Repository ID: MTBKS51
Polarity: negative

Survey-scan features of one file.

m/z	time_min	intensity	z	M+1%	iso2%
816.499	15.31	5.6e1	-	-	-
461.117	15.31	2.7e1	-	-	-
283.789	15.31	2.3e1	-	-	-
197.865	15.31	1.8e1	-	-	-
451.339	15.32	4.1e1	-	-	-
113.929	15.33	4.5e1	-	-	-
176.863	15.33	2.5e1	-	-	-
741.464	15.33	2.5e1	-	-	-
1120.843	15.33	2.0e1	-	-	-
807.394	15.33	1.6e1	-	-	-
855.398	15.34	1.5e1	-	-	-
190.856	15.34	1.2e1	-	-	-
216.855	15.35	6.2e1	-	-	-
705.455	15.35	5.3e1	-	-	-
713.184	15.35	2.8e1	-	-	-
276.795	15.35	2.6e1	-	-	-
274.795	15.36	4.8e1	-	-	-
681.427	15.37	4.2e1	-	-	-
217.861	15.37	1.8e1	-	-	-
287.788	15.37	1.4e1	-	-	-
465.329	15.37	3.1e1	-	-	-
1119.867	15.37	2.7e1	-	-	-
316.777	15.37	2.1e1	-	-	-
1105.853	15.37	2.0e1	-	-	-
273.784	15.37	1.0e1	-	-	-
395.266	15.38	5.8e1	-	-	-
465.339	15.38	4.2e1	-	-	-
686.482	15.38	3.3e1	-	-	-
118.934	15.38	3.2e1	-	-	-
743.444	15.38	2.4e1	-	-	-
741.480	15.39	3.4e1	-	-	-
639.364	15.40	1.6e1	-	-	-
376.716	15.41	2.4e1	-	-	-
697.500	15.42	4.1e1	-	-	-
102.938	15.42	2.4e1	-	-	-
667.528	15.42	1.1e1	-	-	-
114.936	15.42	5.9e1	-	-	-
705.453	15.42	4.9e1	-	-	-
706.466	15.42	3.1e1	-	-	-
980.795	15.42	2.9e1	-	-	-
145.930	15.42	1.6e1	-	-	-
190.864	15.42	1.5e1	-	-	-
290.789	15.43	2.1e1	-	-	-
775.463	15.43	1.7e1	-	-	-
966.813	15.44	3.4e1	-	-	-
965.788	15.45	4.4e1	-	-	-
201.863	15.45	3.2e1	-	-	-
274.789	15.46	4.1e1	-	-	-
283.780	15.46	1.5e1	-	-	-
451.338	15.48	4.0e1	-	-	-
951.737	15.48	1.2e1	-	-	-
109.941	15.48	1.0e1	-	-	-
485.287	15.48	3.6e1	-	-	-
136.894	15.48	1.6e1	-	-	-
692.563	15.48	1.4e1	-	-	-
260.794	15.48	7.5e0	-	-	-
216.855	15.49	5.9e1	-	-	-
966.791	15.49	3.8e1	-	-	-
1119.865	15.49	2.4e1	-	-	-
711.496	15.50	4.9e1	1	63	-
197.860	15.50	2.5e1	-	-	-
134.895	15.50	2.0e1	-	-	-
201.859	15.51	3.3e1	-	-	-
569.392	15.51	1.9e1	-	-	-
274.795	15.52	4.6e1	-	-	-
683.503	15.52	4.0e1	-	-	-
189.856	15.52	1.9e1	-	-	-
806.618	15.52	1.6e1	-	-	-
314.779	15.52	9.1e0	-	-	-
374.710	15.53	2.0e1	-	-	-
743.507	15.53	1.7e1	-	-	-
816.494	15.54	4.4e1	-	-	-
1121.846	15.55	1.6e1	-	-	-
190.861	15.56	1.5e1	-	-	-
141.925	15.57	1.0e1	-	-	-
113.929	15.58	4.4e1	-	-	-
569.405	15.58	2.4e1	-	-	-
965.790	15.58	5.1e1	-	-	-
290.794	15.58	2.2e1	-	-	-
926.206	15.58	1.8e1	-	-	-
1047.771	15.58	1.4e1	-	-	-
480.371	15.59	4.3e1	-	-	-
686.476	15.59	3.7e1	-	-	-
293.182	15.60	3.4e1	-	-	-
174.866	15.60	3.4e1	-	-	-
452.333	15.60	1.3e1	-	-	-
167.879	15.60	8.6e0	-	-	-
102.936	15.61	2.5e1	-	-	-
967.805	15.61	2.3e1	-	-	-
683.487	15.62	3.4e1	-	-	-
807.403	15.62	2.0e1	-	-	-
901.679	15.62	1.8e1	-	-	-
183.865	15.62	1.8e1	-	-	-
687.490	15.62	1.4e1	-	-	-
808.391	15.63	1.2e1	-	-	-
451.329	15.64	5.5e1	-	-	-
599.459	15.64	2.1e1	-	-	-
979.784	15.64	4.3e1	-	-	-
134.899	15.64	2.8e1	-	-	-
325.180	15.64	2.5e1	-	-	-
686.495	15.65	4.1e1	1	41	-
197.861	15.65	2.1e1	-	-	-
217.853	15.66	1.5e1	-	-	-
437.347	15.67	1.9e1	-	-	-
198.865	15.69	2.1e1	-	-	-
1133.867	15.69	2.0e1	-	-	-
412.691	15.69	1.1e1	-	-	-
980.782	15.69	4.5e1	-	-	-
293.183	15.70	3.6e1	-	-	-
1105.862	15.70	3.3e1	-	-	-
201.862	15.71	3.3e1	-	-	-
372.722	15.71	1.2e1	-	-	-
457.322	15.71	8.4e0	-	-	-
197.863	15.72	2.3e1	-	-	-
635.350	15.72	1.5e1	-	-	-
278.791	15.72	1.2e1	-	-	-
713.175	15.73	2.7e1	1	52	-
273.791	15.73	1.6e1	-	-	-
275.790	15.73	1.2e1	-	-	-
134.894	15.74	3.1e1	-	-	-
452.334	15.74	2.3e1	-	-	-
763.554	15.74	1.2e1	-	-	-
274.793	15.75	3.4e1	-	-	-
1119.841	15.75	3.3e1	-	-	-
176.866	15.75	1.4e1	-	-	-
160.918	15.75	1.2e1	-	-	-
146.930	15.75	1.1e1	-	-	-
126.932	15.75	9.1e0	-	-	-
485.281	15.75	3.6e1	-	-	-
1134.856	15.75	1.8e1	-	-	-
633.348	15.75	1.7e1	-	-	-
806.609	15.76	3.2e1	-	-	-
134.897	15.76	2.8e1	-	-	-
198.864	15.76	1.5e1	-	-	-
816.508	15.77	4.0e1	-	-	-
118.930	15.78	3.1e1	-	-	-
283.783	15.78	2.4e1	-	-	-
966.799	15.79	5.2e1	-	-	-
113.930	15.79	5.1e1	-	-	-
1106.872	15.79	3.7e1	-	-	-
980.805	15.79	3.5e1	-	-	-
479.366	15.80	3.3e1	-	-	-
683.499	15.80	5.2e1	-	-	-
293.178	15.80	3.6e1	-	-	-
925.225	15.80	3.2e1	-	-	-
197.859	15.80	2.0e1	-	-	-
1103.821	15.80	1.5e1	-	-	-
201.857	15.81	3.6e1	-	-	-
669.498	15.81	3.3e1	-	-	-
642.402	15.81	1.3e1	-	-	-
617.355	15.81	1.2e1	-	-	-
356.168	15.82	3.5e1	-	-	-
686.487	15.82	3.1e1	-	-	-
174.864	15.82	2.3e1	-	-	-
573.418	15.82	1.3e1	-	-	-
403.164	15.83	2.5e1	-	-	-
189.860	15.83	1.4e1	-	-	-
144.923	15.84	4.4e1	-	-	-
255.236	15.84	2.8e1	-	-	-
357.162	15.85	5.7e1	-	-	-
816.498	15.85	4.1e1	-	-	-
572.430	15.85	2.4e1	-	-	-
442.171	15.85	1.9e1	-	-	-
1002.299	15.85	1.5e1	-	-	-
465.338	15.86	6.0e1	-	-	-
1106.875	15.86	2.7e1	-	-	-
437.350	15.86	2.5e1	-	-	-
374.726	15.86	1.8e1	-	-	-
101.934	15.86	6.9e1	-	-	-
112.987	15.86	6.8e1	-	-	-
216.855	15.86	5.9e1	-	-	-
681.433	15.86	4.7e1	-	-	-
915.685	15.86	2.7e1	-	-	-
325.193	15.86	2.1e1	-	-	-
222.839	15.86	1.5e1	-	-	-
134.897	15.87	2.9e1	-	-	-
979.785	15.88	5.5e1	-	-	-
283.783	15.88	2.0e1	-	-	-
670.521	15.88	1.9e1	-	-	-
691.513	15.88	1.3e1	-	-	-
627.440	15.89	4.3e1	1	50	-
1120.843	15.89	3.6e1	-	-	-
805.609	15.89	3.5e1	-	-	-
216.860	15.90	4.9e1	-	-	-
197.857	15.90	1.5e1	-	-	-
384.710	15.90	1.2e1	-	-	-
993.816	15.90	1.0e1	-	-	-
395.259	15.91	4.0e1	-	-	-
134.900	15.91	2.3e1	-	-	-
641.400	15.91	2.3e1	-	-	-
698.491	15.91	1.6e1	-	-	-
684.517	15.92	3.2e1	-	-	-
763.561	15.92	1.4e1	-	-	-
1106.840	15.93	3.7e1	-	-	-
102.934	15.93	2.1e1	-	-	-
144.923	15.94	4.4e1	-	-	-
190.864	15.94	1.5e1	-	-	-
383.713	15.94	1.4e1	-	-	-
697.499	15.95	4.9e1	-	-	-
816.509	15.95	4.1e1	-	-	-
